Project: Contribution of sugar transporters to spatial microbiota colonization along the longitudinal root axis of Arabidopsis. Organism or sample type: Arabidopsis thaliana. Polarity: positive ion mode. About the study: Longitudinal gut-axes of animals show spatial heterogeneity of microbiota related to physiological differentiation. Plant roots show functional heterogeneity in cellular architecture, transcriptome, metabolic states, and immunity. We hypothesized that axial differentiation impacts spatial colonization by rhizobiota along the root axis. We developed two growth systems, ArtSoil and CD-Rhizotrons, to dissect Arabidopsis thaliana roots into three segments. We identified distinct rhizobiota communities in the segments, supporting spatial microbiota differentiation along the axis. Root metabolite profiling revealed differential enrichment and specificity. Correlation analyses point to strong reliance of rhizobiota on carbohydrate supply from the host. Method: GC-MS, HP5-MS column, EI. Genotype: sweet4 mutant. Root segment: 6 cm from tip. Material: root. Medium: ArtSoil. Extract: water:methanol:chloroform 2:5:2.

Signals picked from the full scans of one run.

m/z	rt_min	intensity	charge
169.0	23.33	2.3e3	-
106.0	23.33	2.0e3	-
231.1	23.33	1.4e3	-
245.1	23.33	1.4e3	-
243.1	23.33	2.7e3	-
118.0	23.33	1.4e3	-
257.1	23.33	6.2e3	-
258.1	23.33	6.2e3	-
361.2	23.33	3.4e3	-
259.1	23.33	2.9e3	-
362.1	23.33	1.7e3	-
232.1	23.34	5.1e3	-
204.1	23.34	4.0e3	-
271.1	23.34	1.5e3	-
295.0	23.37	1.3e3	-
165.9	23.50	1.3e3	-
185.1	23.51	1.8e3	-
81.1	23.51	9.8e3	-
139.1	23.51	4.5e3	-
121.1	23.51	4.2e3	-
130.0	23.51	3.8e3	-
215.1	23.51	3.4e3	-
173.1	23.51	3.1e3	-
120.0	23.51	3.1e3	-
271.1	23.51	2.7e3	1
199.1	23.51	2.3e3	-
201.1	23.51	2.2e3	-
356.1	23.51	1.9e3	-
372.2	23.51	1.8e3	-
352.2	23.51	1.5e3	-
394.4	23.51	1.0e4	1
484.5	23.51	9.6e3	1
159.1	23.51	7.2e3	-
105.0	23.51	6.8e3	-
95.1	23.51	6.5e3	-
91.0	23.51	5.6e3	-
107.0	23.51	5.6e3	-
93.1	23.51	4.8e3	-
67.0	23.51	4.4e3	-
351.3	23.51	3.8e3	-
